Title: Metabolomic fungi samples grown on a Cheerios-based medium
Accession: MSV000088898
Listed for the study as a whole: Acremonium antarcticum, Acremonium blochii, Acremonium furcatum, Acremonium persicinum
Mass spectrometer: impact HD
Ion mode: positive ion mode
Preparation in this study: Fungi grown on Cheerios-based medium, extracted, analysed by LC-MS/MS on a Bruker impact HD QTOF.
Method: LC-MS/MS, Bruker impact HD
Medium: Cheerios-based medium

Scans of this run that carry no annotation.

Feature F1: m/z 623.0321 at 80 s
623.0322 | 999 / 540.0053 | 815 / 477.9908 | 325 / 558.0168 | 297 / 475.9944 | 194 / 393.9704 | 129 / 541.0148 | 119 / 415.9715 | 107 / 455.9897 | 101 / 331.9546 | 97 / 413.9780 | 97 / 351.9581 | 80 / 457.9825 | 61 / 289.9411 | 56 / 353.9557 | 54 / 416.9529 | 44 / 329.9629 | 38 / 309.9515 | 37 / 395.9665 | 35 / 373.9632 | 35

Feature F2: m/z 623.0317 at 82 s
623.0314 | 999 / 540.0069 | 967 / 558.0185 | 315 / 477.9920 | 266 / 393.9693 | 187 / 475.9911 | 149 / 415.9718 | 147 / 455.9895 | 133 / 331.9577 | 127 / 413.9770 | 108 / 541.0095 | 97 / 351.9609 | 95 / 291.9382 | 59 / 478.9893 | 56 / 309.9544 | 54 / 289.9444 | 50 / 353.9597 | 45 / 559.0129 | 45 / 457.9828 | 43 / 395.9666 | 42 / 125.9915 | 37 / 519.9984 | 36

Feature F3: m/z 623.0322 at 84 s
623.0333 | 999 / 540.0055 | 709 / 477.9903 | 339 / 558.0176 | 286 / 393.9708 | 151 / 475.9933 | 142 / 415.9713 | 135 / 455.9870 | 131 / 413.9823 | 88 / 541.0044 | 77 / 331.9555 | 76 / 478.9912 | 53 / 353.9593 | 51 / 559.0157 | 48 / 457.9776 | 43 / 245.9333 | 38 / 373.9645 | 38 / 329.9664 | 37 / 351.9604 | 37 / 274.9316 | 36

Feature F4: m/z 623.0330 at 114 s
623.0330 | 999 / 540.0049 | 879 / 558.0196 | 319 / 477.9880 | 227 / 393.9722 | 213 / 475.9987 | 150 / 331.9545 | 130 / 415.9758 | 118 / 351.9592 | 95 / 541.0098 | 89 / 455.9829 | 84 / 413.9782 | 83 / 289.9442 | 68 / 477.0014 | 68 / 457.9812 | 59 / 395.9665 | 56 / 333.9486 | 51 / 373.9621 | 45 / 250.9099 | 45 / 478.9939 | 44 / 559.0214 | 43 / 353.9555 | 43

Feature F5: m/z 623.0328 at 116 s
623.0313 | 999 / 540.0054 | 751 / 477.9873 | 296 / 558.0162 | 248 / 475.9937 | 168 / 393.9708 | 163 / 455.9916 | 124 / 413.9779 | 108 / 541.0080 | 89 / 415.9745 | 85 / 331.9524 | 85 / 457.9803 | 54 / 311.9481 | 53 / 391.9730 | 49 / 395.9673 | 48 / 351.9595 | 47 / 245.9367 | 46 / 290.9285 | 44 / 333.9469 | 44 / 478.9864 | 44 / 289.9483 | 38 / 353.9568 | 38

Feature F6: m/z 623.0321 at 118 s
623.0334 | 999 / 540.0075 | 969 / 477.9879 | 292 / 475.9914 | 233 / 558.0139 | 230 / 393.9725 | 191 / 415.9718 | 131 / 413.9779 | 117 / 457.9826 | 110 / 455.9826 | 105 / 541.0116 | 69 / 478.9868 | 68 / 331.9531 | 65 / 290.9284 | 60 / 289.9395 | 59 / 351.9573 | 58 / 353.9522 | 48 / 287.9444 | 48 / 247.9314 | 47 / 311.9489 | 46 / 411.9790 | 45 / 125.9925 | 44

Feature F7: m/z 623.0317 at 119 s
623.0311 | 999 / 540.0067 | 892 / 477.9892 | 445 / 558.0184 | 283 / 475.9942 | 216 / 415.9715 | 179 / 455.9875 | 167 / 393.9702 | 164 / 413.9786 | 106 / 331.9515 | 90 / 541.0119 | 82 / 457.9814 | 78 / 373.9680 | 67 / 559.0195 | 67 / 351.9591 | 59 / 289.9478 | 54 / 416.9516 | 47 / 394.9744 | 42 / 287.9463 | 41 / 371.9691 | 40 / 290.9302 | 37

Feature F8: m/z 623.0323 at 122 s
623.0331 | 999 / 540.0049 | 799 / 477.9893 | 276 / 558.0181 | 259 / 415.9688 | 159 / 393.9705 | 155 / 413.9785 | 136 / 455.9865 | 134 / 541.0145 | 98 / 475.9951 | 73 / 289.9446 | 47 / 416.9587 | 45 / 269.9382 | 44 / 395.9668 | 43 / 290.9295 | 37 / 351.9583 | 36 / 478.9830 | 35 / 353.9585 | 35

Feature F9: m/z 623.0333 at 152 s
623.0342 | 999 / 540.0086 | 993 / 477.9885 | 326 / 558.0148 | 279 / 393.9709 | 220 / 475.9935 | 204 / 455.9867 | 165 / 541.0020 | 139 / 413.9791 | 113 / 415.9724 | 95 / 331.9577 | 94 / 353.9562 | 71 / 125.9927 | 60 / 351.9658 | 58 / 559.0054 | 50 / 291.9430 | 47 / 457.9854 | 44 / 520.0097 | 44 / 395.9616 | 42 / 289.9412 | 40 / 333.9482 | 39 / 478.9863 | 38

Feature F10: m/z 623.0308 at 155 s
623.0330 | 999 / 540.0056 | 815 / 558.0148 | 288 / 477.9888 | 257 / 475.9964 | 200 / 393.9754 | 184 / 455.9850 | 125 / 415.9734 | 110 / 331.9554 | 104 / 541.0075 | 99 / 413.9788 | 91 / 289.9439 | 71 / 351.9565 | 63 / 559.0186 | 61 / 457.9878 | 52 / 476.9941 | 44 / 494.0021 | 40 / 394.9731 | 39

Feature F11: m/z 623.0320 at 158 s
623.0323 | 999 / 540.0034 | 724 / 477.9886 | 311 / 558.0179 | 227 / 393.9726 | 159 / 415.9742 | 134 / 475.9933 | 134 / 413.9787 | 126 / 455.9903 | 101 / 331.9548 | 53 / 457.9817 | 52 / 541.0045 | 52 / 352.9457 | 52 / 478.9898 | 51 / 289.9503 | 50 / 351.9608 | 42 / 353.9522 | 42 / 269.9387 | 40 / 329.9560 | 36

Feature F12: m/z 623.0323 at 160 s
623.0327 | 999 / 540.0059 | 760 / 477.9906 | 294 / 558.0156 | 261 / 455.9864 | 174 / 393.9713 | 173 / 413.9753 | 143 / 415.9672 | 124 / 475.9871 | 111 / 331.9542 | 82 / 541.0125 | 68 / 351.9605 | 60 / 289.9494 | 47 / 333.9495 | 46 / 476.9956 | 41 / 391.9659 | 41 / 353.9596 | 39 / 309.9597 | 39 / 457.9884 | 39 / 267.9428 | 35 / 478.9893 | 34

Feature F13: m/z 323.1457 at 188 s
165.0662 | 999 / 274.9985 | 262 / 257.9968 | 232 / 259.9935 | 137 / 276.9951 | 137 / 119.0730 | 108 / 229.0079 | 74 / 166.0701 | 69 / 206.0357 | 66 / 132.0572 | 47 / 276.0018 | 42 / 241.0067 | 41 / 148.0625 | 37 / 231.0014 | 37 / 164.0274 | 37 / 82.9451 | 36 / 150.0224 | 35 / 84.9434 | 34 / 170.0623 | 33 / 118.0667 | 32

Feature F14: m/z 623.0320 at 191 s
623.0327 | 999 / 540.0043 | 833 / 477.9864 | 311 / 558.0182 | 240 / 413.9781 | 187 / 475.9953 | 180 / 393.9737 | 144 / 455.9862 | 121 / 351.9602 | 110 / 541.0089 | 75 / 269.9407 | 71 / 478.9963 | 71 / 209.0791 | 54 / 331.9631 | 52 / 559.0181 | 52 / 295.1522 | 52 / 329.1556 | 51 / 457.9869 | 50 / 373.9659 | 50 / 415.9719 | 49 / 329.9608 | 47 / 123.0441 | 47

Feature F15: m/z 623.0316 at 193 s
623.0309 | 999 / 540.0057 | 836 / 558.0165 | 248 / 477.9904 | 248 / 393.9745 | 225 / 475.9947 | 179 / 413.9782 | 107 / 289.9375 | 102 / 455.9840 | 102 / 415.9746 | 94 / 331.9516 | 66 / 269.9376 | 64 / 541.0068 | 62 / 352.9465 | 58 / 309.1698 | 46 / 337.1555 | 45 / 457.9745 | 45 / 559.0197 | 43 / 478.9990 | 43 / 333.9483 | 40 / 168.0042 | 38 / 288.9323 | 36

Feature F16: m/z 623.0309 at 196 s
623.0305 | 999 / 540.0085 | 799 / 477.9882 | 261 / 558.0167 | 261 / 393.9723 | 226 / 455.9850 | 172 / 475.9975 | 165 / 413.9749 | 127 / 331.9535 | 118 / 415.9715 | 88 / 541.0016 | 87 / 478.9972 | 76 / 351.9608 | 66 / 457.9881 | 65 / 329.9600 | 61 / 290.9272 | 58 / 559.0159 | 51 / 337.1649 | 51 / 292.9253 | 48 / 287.9463 | 46 / 291.9401 | 44 / 309.9472 | 44

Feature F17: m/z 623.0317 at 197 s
623.0335 | 999 / 540.0049 | 763 / 477.9940 | 295 / 558.0155 | 234 / 455.9886 | 157 / 475.9933 | 146 / 393.9718 | 144 / 415.9732 | 101 / 413.9742 | 98 / 541.0087 | 92 / 457.9870 | 86 / 291.9366 | 56 / 331.9553 | 55 / 311.1502 | 49 / 290.9324 | 48 / 351.9556 | 48 / 395.9696 | 45 / 352.9403 | 37

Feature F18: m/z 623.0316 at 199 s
623.0321 | 999 / 540.0069 | 981 / 558.0154 | 327 / 477.9905 | 296 / 475.9933 | 230 / 541.0086 | 140 / 331.9517 | 125 / 413.9738 | 123 / 415.9711 | 114 / 351.9617 | 111 / 393.9740 | 109 / 455.9886 | 90 / 478.9881 | 69 / 289.9439 | 68 / 323.1467 | 60 / 353.9555 | 60 / 125.9916 | 54 / 457.9860 | 54 / 267.1293 | 53 / 311.9472 | 47 / 333.9413 | 42 / 367.1803 | 40

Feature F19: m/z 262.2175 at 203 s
262.2180 | 999 / 119.0831 | 112 / 93.0689 | 79 / 123.0801 | 72 / 107.0848 | 67 / 175.1499 | 61 / 150.0941 | 59 / 154.9840 | 55 / 139.0423 | 55 / 183.1030 | 52 / 105.0704 | 51 / 83.0867 | 48

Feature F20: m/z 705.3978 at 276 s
207.0991 | 999 / 283.1522 | 837 / 177.0894 | 505 / 284.1563 | 181 / 208.1015 | 117 / 181.0853 | 101 / 359.2033 | 93 / 178.0922 | 89 / 253.1392 | 79 / 123.0418 | 67 / 209.0800 | 63 / 191.0687 | 61 / 313.1583 | 57 / 237.1121 | 54 / 137.0581 | 52 / 115.0757 | 45 / 329.1939 | 42 / 329.1535 | 41 / 163.0734 | 41 / 369.1910 | 40 / 255.1170 | 38 / 211.0916 | 37

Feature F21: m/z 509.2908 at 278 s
437.2347 | 999 / 438.2379 | 454 / 159.0934 | 266 / 509.2891 | 224 / 95.0511 | 209 / 451.2493 | 176 / 267.1214 | 157 / 198.1152 | 127 / 123.0405 | 125 / 265.1078 | 115 / 343.1961 | 109 / 293.1388 | 101 / 251.0907 | 100 / 197.1103 | 99 / 99.0456 | 98 / 163.0743 | 98 / 237.1353 | 96 / 235.1342 | 90 / 123.0793 | 86 / 209.0754 | 80 / 326.1627 | 80 / 263.1256 | 79

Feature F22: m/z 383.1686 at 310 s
150.0549 | 999 / 106.0651 | 231 / 324.3271 | 135 / 132.0444 | 102 / 255.1212 | 70 / 123.0429 | 67 / 183.0621 | 66 / 121.0654 | 47 / 123.0800 | 46 / 381.1894 | 44 / 179.1039 | 44 / 253.1083 | 43 / 179.0699 | 41 / 95.0835 | 40 / 111.0796 | 40 / 137.0598 | 40 / 164.0834 | 39 / 293.1717 | 37 / 195.1041 | 36 / 219.1135 | 34 / 251.1261 | 32 / 109.0645 | 32

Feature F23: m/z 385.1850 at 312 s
150.0560 | 999 / 106.0662 | 322 / 383.1864 | 281 / 311.2007 | 157 / 132.0448 | 79 / 123.0424 | 71 / 123.0792 | 65 / 255.1258 | 58 / 385.1883 | 54 / 324.3274 | 54 / 151.0563 | 46 / 312.2054 | 42 / 137.0570 | 39 / 121.0630 | 38 / 253.1330 | 34 / 119.0854 | 32 / 183.0658 | 32 / 206.1196 | 32 / 137.0970 | 31

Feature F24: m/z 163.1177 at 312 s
148.0753 | 999 / 149.1208 | 739 / 106.0660 | 696 / 134.0976 | 453 / 120.0437 | 382 / 120.0798 | 365 / 119.0555 | 311 / 105.0583 | 289 / 121.0884 | 282 / 141.0859 | 277 / 127.0702 | 190 / 126.0639 | 169 / 149.0792 | 154 / 113.0538 | 150 / 150.1236 | 132 / 122.0928 | 124 / 93.0572 | 98 / 104.0482 | 81 / 105.0355 | 76 / 103.0530 | 61 / 107.0657 | 61 / 135.0843 | 52

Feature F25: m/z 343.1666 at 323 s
150.0552 | 999 / 106.0654 | 573 / 132.0447 | 128 / 151.0603 | 84 / 123.0815 | 47 / 341.1570 | 41 / 97.0651 | 40 / 107.0676 | 39 / 183.0643 | 36

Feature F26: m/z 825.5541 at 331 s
825.5547 | 999 / 195.0999 | 86 / 181.0832 | 82 / 123.0429 | 79 / 237.1127 | 73 / 523.2860 | 72 / 209.0779 | 71 / 351.1840 | 62 / 341.1555 | 57 / 197.0797 | 54 / 379.1705 | 53 / 211.0988 | 53 / 295.1531 | 52 / 123.0820 | 50 / 369.1488 | 50 / 235.1350 | 49 / 337.1661 | 47 / 253.1079 | 46 / 389.3016 | 45 / 737.4941 | 45 / 397.1759 | 45 / 738.4937 | 44

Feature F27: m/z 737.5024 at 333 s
737.5030 | 999 / 237.1105 | 88 / 123.0427 | 64 / 267.1189 | 54 / 123.0808 | 53 / 181.0838 | 47 / 251.1252 | 44 / 169.0871 | 43 / 209.0764 | 42 / 323.1451 | 41 / 179.0690 | 41 / 367.1746 | 39 / 291.1553 | 37 / 649.4511 | 35 / 403.1917 | 34 / 113.0623 | 34 / 395.1986 | 32 / 223.0962 | 31 / 111.0805 | 30 / 195.1007 | 30 / 329.1648 | 30 / 425.1758 | 29

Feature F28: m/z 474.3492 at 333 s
474.3484 | 999 / 209.0792 | 93 / 123.0418 | 87 / 123.0794 | 82 / 181.0858 | 71 / 255.1213 | 58 / 137.1312 | 57 / 97.0649 | 57 / 131.0718 | 52 / 267.1206 | 46 / 95.0846 | 43 / 115.0753 | 40 / 179.1076 | 39 / 137.0565 | 38 / 97.1008 | 36 / 111.0426 | 36 / 138.0660 | 35 / 197.0630 | 35 / 99.0444 | 32 / 305.1515 | 29 / 125.0601 | 28 / 372.3641 | 28

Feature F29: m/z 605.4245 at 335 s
605.4241 | 999 / 123.0422 | 128 / 123.0818 | 105 / 329.1552 | 87 / 137.0591 | 81 / 603.3673 | 64 / 193.0835 | 61 / 235.1299 | 60 / 603.2907 | 52 / 211.0955 | 49 / 197.0803 | 48 / 343.1768 | 47 / 337.1335 | 46 / 361.2743 | 46 / 235.0911 | 44 / 293.1393 | 44 / 325.1643 | 42 / 97.0665 | 42 / 181.0859 | 42 / 183.0634 | 42 / 295.1557 | 40 / 253.1441 | 40

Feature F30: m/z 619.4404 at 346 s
619.4407 | 999 / 540.0063 | 519 / 477.9888 | 182 / 558.0165 | 151 / 255.1212 | 122 / 455.9882 | 100 / 313.1667 | 91 / 475.9973 | 76 / 181.0836 | 70 / 137.0573 | 60 / 393.9709 | 58 / 197.0779 | 57 / 209.0776 | 57 / 195.1018 | 55 / 357.1534 | 52 / 307.1557 | 51 / 331.9546 | 51 / 123.0817 | 50 / 193.0863 | 44 / 617.3405 | 42 / 295.1536 | 41 / 97.0651 | 40

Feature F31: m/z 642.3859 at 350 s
382.1148 | 999 / 364.1037 | 958 / 320.1132 | 660 / 336.1108 | 435 / 355.2832 | 416 / 274.1075 | 399 / 209.0799 | 372 / 264.1243 | 351 / 246.1122 | 349 / 318.0975 | 317 / 374.1596 | 308 / 123.0410 | 298 / 392.1750 | 281 / 197.0781 | 266 / 494.2348 | 258 / 365.1075 | 240 / 137.0587 | 238 / 181.0845 | 235 / 448.2419 | 229 / 331.1541 | 225 / 292.1239 | 213 / 346.0907 | 210

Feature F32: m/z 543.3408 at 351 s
543.3406 | 999 / 407.2430 | 310 / 487.2814 | 146 / 181.0850 | 116 / 322.1838 | 93 / 408.2468 | 88 / 237.1114 | 80 / 209.0810 | 79 / 223.0938 | 67 / 123.0410 | 61 / 279.1590 | 60 / 195.0992 | 60 / 251.1275 | 57 / 283.1173 | 53 / 488.2855 | 45 / 321.1856 | 39 / 207.0987 | 37 / 396.2545 | 37 / 139.0745 | 36 / 295.1587 | 36 / 541.3042 | 33 / 193.0817 | 33

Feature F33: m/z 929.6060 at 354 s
476.2974 | 999 / 474.2841 | 817 / 477.3013 | 361 / 475.2894 | 336 / 209.0790 | 205 / 543.3461 | 199 / 195.1005 | 172 / 255.1220 | 135 / 181.0855 | 134 / 211.0931 | 118 / 478.3047 | 116 / 455.2210 | 106 / 499.2515 | 102 / 545.3475 | 100 / 249.1128 | 97 / 137.0577 | 94 / 481.2406 | 92 / 409.2165 | 89 / 329.1548 | 87 / 497.2733 | 84 / 441.2073 | 84 / 427.2444 | 81

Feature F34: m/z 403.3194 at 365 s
403.3195 | 999 / 123.0826 | 155 / 123.0414 | 150 / 137.0569 | 148 / 255.1189 | 124 / 181.0865 | 112 / 179.0680 | 107 / 171.1365 | 96 / 401.2830 | 84 / 183.0626 | 82 / 153.0901 | 79 / 109.0639 | 79 / 97.0655 | 77 / 81.0708 | 75 / 205.1630 | 64 / 221.1190 | 58 / 153.0570 | 58 / 173.1306 | 56 / 197.0798 | 56 / 112.0519 | 56 / 137.0892 | 55 / 271.1148 | 50

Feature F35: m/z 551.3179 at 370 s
551.3198 | 999 / 495.2571 | 123 / 123.0420 | 90 / 496.2616 | 46 / 549.3488 | 37 / 181.0845 | 31 / 393.1893 | 29 / 323.1507 | 26 / 295.1549 | 25 / 195.0987 | 24 / 307.1544 | 23 / 295.1185 | 23 / 121.1024 | 21 / 163.0724 | 21 / 291.1209 | 20 / 309.1316 | 20 / 251.1250 | 19 / 309.1672 | 19 / 223.0919 | 19 / 277.1421 | 18 / 311.1517 | 18 / 97.0633 | 18

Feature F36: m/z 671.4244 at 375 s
671.4251 | 999 / 407.2406 | 440 / 360.2151 | 433 / 408.2438 | 111 / 361.2177 | 96 / 615.3610 | 60 / 123.0418 | 21 / 137.0576 | 20 / 616.3696 | 19 / 151.0739 | 18 / 409.2466 | 17 / 181.0838 | 14 / 237.1111 | 13

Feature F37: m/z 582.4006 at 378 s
232.1340 | 999 / 230.1186 | 820 / 276.1241 | 802 / 322.1298 | 562 / 304.1189 | 418 / 294.1346 | 315 / 204.1390 | 268 / 248.1292 | 224 / 169.0502 | 202 / 258.1133 | 172 / 202.1233 | 155 / 233.1375 | 148 / 277.1272 | 134 / 231.1218 | 121 / 260.1288 | 120 / 278.1383 | 116 / 323.1327 | 111 / 220.1342 | 94 / 136.0760 | 85 / 378.1933 | 83 / 203.1068 | 76 / 305.1219 | 67

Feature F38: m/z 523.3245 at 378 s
523.3257 | 999 / 521.3095 | 435 / 467.2636 | 60 / 465.2475 | 49 / 468.2646 | 19 / 466.2530 | 18 / 123.0418 | 16 / 209.0791 | 15

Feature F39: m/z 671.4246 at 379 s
671.4261 | 999 / 407.2424 | 740 / 360.2147 | 665 / 450.2678 | 356 / 449.2661 | 227 / 123.0411 | 196 / 408.2468 | 184 / 376.1968 | 172 / 271.0612 | 168 / 443.2057 | 146 / 361.2162 | 125 / 255.1220 | 120 / 375.1936 | 116 / 209.0778 | 114 / 237.1111 | 113 / 181.0831 | 109 / 267.1198 | 103 / 279.1590 | 99 / 137.0575 | 97 / 193.0846 | 90 / 197.0784 | 89 / 541.2965 | 89

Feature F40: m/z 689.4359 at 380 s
689.4360 | 999 / 633.3751 | 42 / 517.3257 | 29 / 329.1599 | 16 / 123.0418 | 16 / 195.1015 | 13 / 634.3777 | 13 / 255.1209 | 13 / 353.1794 | 12 / 343.1757 | 11 / 197.0785 | 11 / 137.0564 | 11 / 341.1564 | 11 / 687.4763 | 10 / 518.3262 | 9 / 181.0858 | 9 / 237.1145 | 9 / 267.1218 | 9 / 345.1566 | 9 / 327.1432 | 9 / 313.1594 | 8 / 179.0684 | 8

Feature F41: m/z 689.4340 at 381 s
689.4340 | 999 / 353.1752 | 107 / 123.0409 | 105 / 633.3714 | 95 / 307.0964 | 84 / 251.1068 | 78 / 279.1018 | 77 / 381.1733 | 76 / 181.0828 | 63 / 517.3250 | 56 / 137.0573 | 56 / 687.4529 | 54 / 329.1586 | 54 / 197.0775 | 48 / 209.0813 | 44 / 195.0993 | 42 / 265.0863 | 42 / 255.1217 | 41 / 686.4432 | 41 / 179.0686 | 37 / 325.1771 | 36 / 311.1469 | 34

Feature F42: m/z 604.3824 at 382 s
604.3822 | 999 / 602.3672 | 470 / 123.0422 | 118 / 353.1782 | 98 / 548.3201 | 81 / 251.1044 | 76 / 329.1581 | 70 / 181.0839 | 67 / 255.1183 | 66 / 137.0587 | 57 / 209.0771 | 55 / 279.1032 | 47 / 279.1563 | 43 / 197.0806 | 42 / 543.4326 | 40 / 325.1634 | 39 / 313.1600 | 39 / 237.1070 | 37 / 179.0684 | 36 / 165.0542 | 35 / 223.0961 | 35 / 183.0622 | 34

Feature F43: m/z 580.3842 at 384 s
580.3840 | 999 / 123.0425 | 294 / 376.2464 | 197 / 202.1240 | 182 / 478.3132 | 182 / 223.0938 | 180 / 295.1169 | 162 / 267.1229 | 144 / 524.3158 | 142 / 195.0977 | 140 / 184.0960 | 140 / 362.2304 | 137 / 209.0776 | 134 / 404.2421 | 129 / 277.1418 | 125 / 304.1919 | 122 / 181.0840 | 118 / 183.0653 | 115 / 123.0803 | 104 / 295.1528 | 103 / 349.1895 | 102 / 330.1648 | 94

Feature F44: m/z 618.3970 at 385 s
618.3963 | 999 / 616.3823 | 532 / 562.3316 | 65 / 560.3196 | 60 / 369.1708 | 37 / 295.0959 | 34 / 540.0010 | 31 / 123.0418 | 29 / 329.1560 | 26 / 137.0571 | 25 / 616.4648 | 22 / 561.3163 | 21 / 105.0343 | 21 / 197.0803 | 20 / 255.1228 | 20 / 563.3351 | 19 / 209.0805 | 18 / 615.4530 | 18 / 267.0977 | 17 / 477.9877 | 17 / 313.1623 | 16 / 279.1573 | 16

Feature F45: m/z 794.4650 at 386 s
407.2413 | 999 / 535.3224 | 544 / 408.2448 | 263 / 266.1478 | 251 / 295.1523 | 229 / 123.0423 | 202 / 181.0837 | 180 / 279.1574 | 163 / 423.2366 | 157 / 255.1184 | 153 / 195.1026 | 148 / 536.3238 | 146 / 137.0573 | 143 / 209.0790 | 140 / 792.4940 | 134 / 197.0801 | 131 / 695.4023 | 115 / 280.1613 | 114 / 285.1348 | 110 / 151.0714 | 105 / 253.1045 | 101 / 267.1188 | 98

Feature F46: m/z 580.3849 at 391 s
580.3858 | 999 / 404.2443 | 268 / 478.3178 | 216 / 302.1762 | 209 / 348.1816 | 136 / 362.2336 | 135 / 330.1719 | 131 / 524.3237 | 88 / 202.1241 | 71 / 376.2495 | 66 / 479.3204 | 60 / 405.2477 | 59 / 228.1023 | 50 / 303.1796 | 48 / 246.1136 | 45 / 422.2558 | 42 / 306.1714 | 38 / 304.1907 | 38 / 274.1086 | 38 / 506.3141 | 36 / 276.1968 | 32 / 200.1077 | 32

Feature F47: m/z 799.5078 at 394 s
799.5078 | 999 / 663.4062 | 142 / 279.1568 | 117 / 184.0741 | 77 / 664.4148 | 63 / 407.2425 | 41 / 743.4482 | 38 / 797.4925 | 34 / 123.0428 | 31 / 137.0578 | 26 / 360.2138 | 25 / 280.1609 | 20 / 488.2946 | 20 / 665.4153 | 17 / 237.1107 | 17 / 209.0804 | 16 / 578.3571 | 15 / 195.0999 | 15 / 197.0785 | 15 / 267.1190 | 14 / 255.1248 | 13 / 439.1919 | 12

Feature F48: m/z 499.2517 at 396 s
123.0424 | 999 / 255.1176 | 818 / 181.0823 | 693 / 237.1117 | 639 / 137.0589 | 618 / 195.1017 | 523 / 295.1530 | 503 / 177.0877 | 462 / 197.0773 | 435 / 223.0950 | 404 / 253.1413 | 394 / 209.0787 | 366 / 267.1237 | 357 / 121.0628 | 352 / 235.1322 | 340 / 179.0657 | 339 / 311.1501 | 335 / 193.0838 | 331 / 283.1153 | 325 / 251.1256 | 312 / 164.0815 | 302 / 221.1140 | 294

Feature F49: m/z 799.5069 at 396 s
799.5073 | 999 / 407.2404 | 470 / 488.2990 | 365 / 663.4071 | 123 / 489.3019 | 107 / 408.2445 | 95 / 279.1571 | 53 / 664.4094 | 46 / 151.0723 | 33 / 184.0744 | 33 / 219.1235 | 32 / 123.0424 | 25 / 490.3066 | 23 / 409.2437 | 23 / 91.0401 | 16 / 266.1485 | 16 / 137.0582 | 16 / 360.2155 | 15

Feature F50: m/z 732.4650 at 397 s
732.4658 | 999 / 730.4496 | 78 / 676.4027 | 44 / 677.4069 | 17 / 602.3293 | 5

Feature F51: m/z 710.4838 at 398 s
376.1399 | 999 / 330.1345 | 996 / 284.1293 | 751 / 302.1397 | 740 / 348.1453 | 726 / 286.1447 | 463 / 386.1967 | 454 / 358.1300 | 307 / 312.1230 | 306 / 404.2079 | 297 / 394.1512 | 252 / 314.1390 | 244 / 377.1436 | 222 / 331.1380 | 202 / 332.1489 | 201 / 358.2030 | 197 / 256.1332 | 189 / 304.1540 | 178 / 450.2135 | 164 / 285.1331 | 147 / 349.1487 | 139 / 374.1241 | 133

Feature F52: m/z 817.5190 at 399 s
817.5184 | 999 / 761.4532 | 32 / 732.4699 | 27 / 645.4081 | 13 / 123.0423 | 13 / 762.4583 | 11 / 733.4676 | 9 / 197.0794 | 9 / 137.0588 | 7 / 181.0841 | 7 / 237.1086 | 6 / 179.0706 | 5 / 209.0784 | 5 / 646.4142 | 5 / 763.4620 | 5

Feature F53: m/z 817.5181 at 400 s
817.5186 | 999 / 761.4497 | 28 / 814.5253 | 27 / 195.0996 | 21 / 209.0791 | 20 / 815.5336 | 19 / 223.0953 | 19 / 255.1200 | 15 / 325.1580 | 15 / 385.1818 | 15 / 253.1036 | 15 / 267.1213 | 14 / 455.2314 | 14 / 183.0623 | 14 / 197.0778 | 14 / 645.4196 | 13 / 251.1237 | 13 / 137.0565 | 13 / 271.1173 | 13 / 369.1810 | 13 / 181.0823 | 13 / 269.1329 | 12

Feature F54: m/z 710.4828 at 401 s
284.1274 | 999 / 386.1968 | 864 / 358.2021 | 827 / 330.1351 | 798 / 460.2698 | 748 / 376.1392 | 692 / 302.1380 | 600 / 374.1248 | 579 / 123.0417 | 563 / 256.1340 | 454 / 209.0789 | 397 / 387.2023 | 396 / 346.1287 | 382 / 348.1444 | 341 / 312.1221 | 314 / 708.4572 | 286 / 253.1059 | 285 / 506.3493 | 281 / 223.0941 | 272 / 285.1328 | 270 / 330.2053 | 270 / 137.0566 | 243

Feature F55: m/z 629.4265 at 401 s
277.1452 | 999 / 305.1397 | 482 / 203.0700 | 447 / 137.0587 | 437 / 221.0811 | 414 / 123.0427 | 389 / 195.1001 | 346 / 181.0856 | 338 / 249.1494 | 317 / 197.0791 | 295 / 323.1508 | 279 / 223.0953 | 274 / 329.1581 | 254 / 341.1595 | 252 / 293.0672 | 244 / 209.0797 | 228 / 175.0746 | 221 / 263.1280 | 221 / 627.3860 | 216 / 161.0592 | 213 / 278.1485 | 209 / 125.0219 | 205

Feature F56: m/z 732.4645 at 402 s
732.4648 | 999 / 730.4489 | 276 / 676.4024 | 57 / 123.0413 | 34 / 329.1579 | 24 / 237.1087 | 24 / 181.0845 | 23 / 674.3903 | 22 / 255.1219 | 21 / 677.4035 | 21 / 279.1563 | 19 / 197.0788 | 17 / 209.0773 | 16 / 602.3297 | 16 / 137.0571 | 15 / 341.1567 | 15 / 385.1843 | 13 / 195.1008 | 13 / 295.1507 | 12 / 675.3822 | 12 / 443.2315 | 12 / 193.0842 | 11

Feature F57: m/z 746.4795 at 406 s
744.4650 | 999 / 746.4780 | 773 / 663.4070 | 88 / 688.4025 | 64 / 137.0567 | 54 / 255.1193 | 43 / 181.0828 | 34 / 123.0413 | 33 / 664.4133 | 33 / 690.4115 | 31 / 197.0791 | 30

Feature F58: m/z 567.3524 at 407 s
215.0718 | 999 / 289.1436 | 981 / 187.0760 | 640 / 233.0813 | 640 / 317.1396 | 491 / 261.0765 | 316 / 275.1297 | 287 / 261.1496 | 279 / 243.0675 | 244 / 237.1107 | 213 / 123.0420 | 211 / 173.0601 | 191 / 159.0821 | 183 / 216.0733 | 180 / 335.1468 | 178 / 189.0896 | 177 / 191.0685 | 170 / 290.1489 | 166 / 219.0633 | 155 / 235.0934 | 149 / 217.0865 | 148 / 391.2097 | 143

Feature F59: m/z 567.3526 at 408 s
215.0692 | 999 / 289.1429 | 594 / 123.0428 | 556 / 187.0773 | 540 / 261.1477 | 488 / 209.0791 | 472 / 233.0823 | 446 / 275.1288 | 414 / 261.0775 | 368 / 317.1371 | 367 / 237.1099 | 260 / 243.0673 | 252 / 267.1203 | 249 / 205.0837 | 228 / 137.0594 | 224 / 193.0844 | 224 / 216.0766 | 222 / 121.0642 | 217 / 181.0841 | 216 / 293.1335 | 215 / 391.2153 | 213 / 235.0989 | 209

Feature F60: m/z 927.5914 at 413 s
927.5919 | 999 / 616.3829 | 131 / 407.2397 | 120 / 279.1580 | 55 / 219.1234 | 54 / 617.3848 | 47 / 151.0724 | 44 / 266.1506 | 40 / 347.2076 | 39 / 663.4071 | 38 / 408.2457 | 26 / 360.2157 | 25 / 123.0418 | 21 / 488.2973 | 18 / 664.4164 | 15 / 211.0930 | 14 / 197.0793 | 13 / 91.0385 | 12 / 137.0576 | 12 / 535.3264 | 12 / 618.3801 | 11 / 181.0837 | 10
